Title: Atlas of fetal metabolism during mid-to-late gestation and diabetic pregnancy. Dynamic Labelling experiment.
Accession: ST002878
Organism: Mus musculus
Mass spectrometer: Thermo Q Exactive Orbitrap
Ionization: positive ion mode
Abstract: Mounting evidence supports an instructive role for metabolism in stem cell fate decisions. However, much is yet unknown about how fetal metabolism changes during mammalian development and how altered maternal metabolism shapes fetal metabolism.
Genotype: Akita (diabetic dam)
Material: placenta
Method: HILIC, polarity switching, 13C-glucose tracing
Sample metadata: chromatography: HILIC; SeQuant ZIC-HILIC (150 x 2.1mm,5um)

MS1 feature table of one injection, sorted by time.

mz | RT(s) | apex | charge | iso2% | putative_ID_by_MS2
245.2255 | 108 | 3.9e6 | 1 | - |
758.5664 | 108 | 3.7e6 | 1 | - | PC 34:2, C42H80NO8P [M+H]+
135.0800 | 108 | 3.5e6 | 1 | - |
278.2471 | 108 | 2.9e6 | 1 | 26 |
298.2728 | 108 | 2.7e6 | 1 | - |
296.2570 | 108 | 2.6e6 | 1 | - |
304.2598 | 108 | 2.1e6 | 1 | - |
198.1846 | 108 | 1.9e6 | 1 | - |
559.5176 | 108 | 1.8e6 | 1 | - |
535.5175 | 108 | 1.6e6 | 1 | - |
184.1689 | 108 | 1.6e6 | 1 | - |
387.1787 | 108 | 1.5e6 | 1 | - |
212.2001 | 108 | 1.5e6 | - | - |
302.2438 | 108 | 1.4e6 | 1 | - |
170.1533 | 108 | 1.4e6 | - | - |
808.5808 | 108 | 1.4e6 | 1 | - |
226.2157 | 108 | 1.3e6 | - | - |
70.5688 | 108 | 1.2e6 | - | - |
294.2412 | 108 | 1.2e6 | 1 | - |
734.5664 | 108 | 1.2e6 | 1 | - |
156.1378 | 108 | 1.2e6 | - | - |
149.1320 | 108 | 1.0e6 | - | - |
320.2542 | 108 | 8.8e5 | - | - |
135.1164 | 108 | 8.6e5 | - | - |
834.5974 | 108 | 8.2e5 | 1 | 30 |
163.1476 | 108 | 7.1e5 | - | - |
297.2891 | 108 | 6.7e5 | - | - |
511.5182 | 108 | 6.6e5 | - | - |
210.1846 | 108 | 5.8e5 | - | - |
165.1632 | 108 | 5.6e5 | - | - |
83.0848 | 108 | 5.3e5 | - | - |
756.5500 | 108 | 5.1e5 | 1 | - |
224.2001 | 108 | 4.9e5 | - | - |
179.1789 | 108 | 4.6e5 | - | - |
95.0857 | 108 | 4.5e5 | - | - |
196.1690 | 108 | 4.2e5 | - | - |
72.0440 | 108 | 4.0e5 | - | - |
254.2471 | 108 | 4.0e5 | - | - |
191.1788 | 108 | 4.0e5 | - | - |
153.1269 | 108 | 3.9e5 | - | - |
139.1112 | 108 | 3.8e5 | - | - |
261.2207 | 108 | 3.8e5 | - | - |
151.1477 | 108 | 3.7e5 | - | - |
195.1374 | 108 | 3.7e5 | - | - |
167.1426 | 108 | 3.6e5 | - | - |
137.1320 | 108 | 3.5e5 | - | - |
276.2314 | 108 | 3.5e5 | - | - |
404.2052 | 108 | 3.4e5 | - | - |
526.2906 | 108 | 3.0e5 | - | - |
250.1403 | 108 | 3.0e5 | - | - |
175.1476 | 108 | 3.0e5 | - | - |
168.1378 | 108 | 2.9e5 | - | - |
195.1737 | 108 | 2.8e5 | - | - |
100.0758 | 108 | 2.6e5 | - | - |
161.1320 | 108 | 2.6e5 | - | - |
766.5706 | 108 | 2.6e5 | 1 | - |
792.5855 | 108 | 2.5e5 | 1 | - |
238.2160 | 108 | 2.4e5 | - | - |
310.2360 | 108 | 2.3e5 | - | - |
70.8196 | 108 | 2.3e5 | - | - |
325.3199 | 108 | 2.3e5 | - | - |
70.0650 | 108 | 2.2e5 | - | - |
189.1631 | 108 | 1.9e5 | - | - |
279.2305 | 108 | 1.9e5 | - | - |
97.0997 | 108 | 1.9e5 | - | - |
127.1114 | 108 | 1.7e5 | - | - |
226.1793 | 108 | 1.7e5 | - | - |
86.0592 | 108 | 1.7e5 | - | - |
264.2680 | 108 | 1.6e5 | - | - |
244.1901 | 108 | 1.6e5 | - | - |
270.2785 | 108 | 1.6e5 | - | - |
179.1425 | 108 | 1.6e5 | - | - |
794.6008 | 108 | 1.4e5 | 1 | - |
85.1004 | 108 | 1.4e5 | - | - |
730.5336 | 108 | 1.4e5 | - | - |
151.1113 | 108 | 1.4e5 | - | - |
207.1737 | 108 | 1.3e5 | - | - |
790.5701 | 108 | 1.2e5 | - | - |
81.0689 | 108 | 1.1e5 | - | - |
89.6176 | 108 | 8.5e4 | - | - |
228.2314 | 111 | 4.1e6 | 1 | - | C14H29NO [M+H]+
200.2002 | 111 | 2.9e6 | - | - |
810.5972 | 111 | 2.7e6 | 1 | 19 | PC 38:4, C46H84NO8P [M+H]+
760.5814 | 111 | 1.9e6 | 1 | 16 |
732.5510 | 111 | 9.4e5 | 1 | - |
283.1165 | 111 | 9.1e5 | - | - |
509.5026 | 111 | 8.7e5 | - | - |
482.3221 | 111 | 5.2e5 | - | - |
401.1579 | 111 | 4.7e5 | - | - |
454.2912 | 111 | 4.5e5 | - | - |
119.0490 | 111 | 2.1e5 | - | - |
292.2255 | 111 | 2.0e5 | - | - |
183.1373 | 111 | 1.3e5 | - | - |
158.1534 | 111 | 1.3e5 | - | - |
87.0625 | 111 | 1.0e5 | - | - |
796.5810 | 111 | 8.7e4 | - | - |
703.5721 | 114 | 3.1e6 | 1 | 10 |
786.5976 | 114 | 1.9e6 | 1 | 25 | PC 36:2, C44H84NO8P [M+H]+
212.1638 | 114 | 9.3e5 | 1 | - |
568.3377 | 114 | 8.7e5 | - | - |
701.5564 | 114 | 8.4e5 | 1 | - |
163.1323 | 114 | 7.6e5 | - | - |
428.3722 | 114 | 7.2e5 | 1 | - |
426.3561 | 114 | 6.6e5 | - | - |
448.3409 | 114 | 5.3e5 | - | - |
424.3405 | 114 | 4.1e5 | - | - |
832.5800 | 114 | 3.9e5 | - | - |
125.0959 | 114 | 3.6e5 | - | - |
198.1482 | 114 | 3.5e5 | - | - |
804.5486 | 114 | 2.9e5 | - | - |
725.5544 | 114 | 2.5e5 | 1 | - |
181.1217 | 114 | 1.7e5 | - | - |
123.0802 | 114 | 1.6e5 | - | - |
84.2844 | 114 | 1.3e5 | - | - |
496.3381 | 117 | 2.7e7 | 1 | 4 | LPC 16:0, C24H50NO7P [M+H]+
524.3694 | 117 | 1.5e7 | 1 | 6 | LPC 18:0, C26H54NO7P [M+H]+
520.3383 | 117 | 3.0e6 | 1 | - | LPC 18:2, C26H50NO7P [M+H]+
544.3378 | 117 | 2.4e6 | 1 | - |
522.3542 | 117 | 2.3e6 | - | - |
518.3202 | 117 | 2.2e6 | 1 | - |
400.3408 | 117 | 1.4e6 | - | - |
546.3515 | 117 | 1.4e6 | - | - |
372.3096 | 117 | 7.1e5 | - | - |
113.1153 | 117 | 4.9e5 | - | - |
186.1483 | 117 | 4.3e5 | - | - |
171.1486 | 117 | 2.9e5 | - | - |
104.1071 | 117 | 2.7e5 | - | - |
184.0728 | 117 | 2.3e5 | - | - |
169.1218 | 117 | 1.5e5 | - | - |
158.1171 | 120 | 3.5e5 | - | - |
141.0906 | 120 | 1.7e5 | - | - |
166.0858 | 120 | 1.3e5 | - | - |
345.2044 | 120 | 1.3e5 | - | - |
647.4557 | 120 | 7.9e4 | 1 | - |
203.1385 | 123 | 5.9e5 | - | - |
239.1382 | 123 | 1.8e5 | - | - |
174.1121 | 123 | 1.1e5 | - | - |
152.0702 | 123 | 1.0e5 | - | - |
233.1488 | 123 | 8.5e4 | - | - |
212.0944 | 126 | 6.8e6 | 1 | 5 | C7H18NO4S+
234.0763 | 126 | 1.1e6 | 1 | 4 |
171.1123 | 126 | 8.0e5 | 1 | - | C8H15N2O2+
201.1592 | 126 | 4.4e5 | 1 | - |
184.1327 | 126 | 2.8e5 | 1 | - |
300.2886 | 126 | 2.3e5 | - | - |
144.0651 | 126 | 1.6e5 | - | - |
174.0215 | 126 | 9.0e4 | - | - |
114.0913 | 129 | 4.4e5 | 1 | - |
194.0841 | 129 | 1.8e5 | - | - |
104.0707 | 129 | 1.7e5 | - | - | C4H10NO2+
250.0501 | 129 | 1.1e5 | - | - |
88.0760 | 129 | 1.0e5 | - | - |
181.0255 | 136 | 2.4e5 | - | - | C5H10O5P+
298.0957 | 146 | 2.9e5 | 1 | 3 | 5'-methylthioadenosine, C11H15N5O3S [M+H]+
123.0551 | 159 | 3.9e7 | 1 | - |
124.0521 | 159 | 3.0e5 | 1 | - |
134.0266 | 159 | 1.6e5 | - | - |
128.9532 | 163 | 5.4e5 | - | - |
123.0587 | 163 | 2.4e5 | - | - |
95.0857 | 163 | 8.3e4 | - | - | C7H11+
153.0653 | 169 | 3.8e5 | 1 | - | C7H9N2O2+
114.0912 | 169 | 1.6e5 | - | - |
168.0650 | 173 | 9.8e4 | - | - | C8H10NO3+
246.1690 | 176 | 4.7e5 | 1 | - |
134.0267 | 176 | 2.9e5 | 1 | - |
134.0597 | 176 | 9.0e4 | - | - |
95.0857 | 176 | 7.8e4 | - | - |
220.1172 | 180 | 1.0e6 | 1 | 1 | pantothenic acid, C9H17NO5 [M+H]+
240.1009 | 190 | 2.7e5 | 1 | 56 |
202.1795 | 190 | 1.2e5 | 1 | - |
232.1535 | 196 | 5.4e5 | 1 | 4 | C11H22NO4+
95.0857 | 196 | 8.7e4 | - | - | C7H11+
268.1029 | 207 | 1.9e6 | 1 | 1 |
276.1793 | 207 | 3.2e5 | 1 | 1 | CAR 6:0;O, C13H25NO5 [M+H]+
141.0654 | 207 | 1.1e5 | - | - | C6H9N2O2+
114.0548 | 207 | 8.5e4 | 1 | - |
158.1170 | 220 | 7.7e5 | - | - | C8H16NO2+
136.0614 | 220 | 3.5e5 | 1 | - |
120.0806 | 230 | 1.2e7 | 1 | - | C8H10N+
166.0857 | 230 | 1.0e7 | 1 | - | C9H12NO2+
114.0661 | 230 | 1.5e6 | 1 | - |
210.0494 | 230 | 2.7e5 | - | - |
149.0592 | 230 | 2.2e5 | - | - |
193.0940 | 230 | 1.3e5 | - | - |
130.0495 | 230 | 9.5e4 | - | - |
190.0855 | 230 | 8.1e4 | - | - |
218.1378 | 233 | 1.6e6 | 1 | 1 |
166.0719 | 233 | 1.6e5 | 1 | - |
158.1170 | 240 | 7.8e6 | 1 | - |
128.9532 | 240 | 2.8e5 | - | - |
175.0010 | 243 | 2.9e5 | - | - |
138.0424 | 243 | 1.1e5 | 1 | - |
138.0543 | 243 | 8.0e4 | 1 | - |
255.0899 | 247 | 1.5e6 | 1 | 4 |
241.1536 | 247 | 8.6e4 | 1 | - |
137.0454 | 250 | 1.7e7 | 1 | - |
159.0272 | 250 | 1.3e6 | 1 | - |
86.0967 | 250 | 1.2e6 | 1 | - |
104.0707 | 250 | 1.2e5 | - | - | C4H10NO2+
79.0216 | 250 | 1.1e5 | - | - |
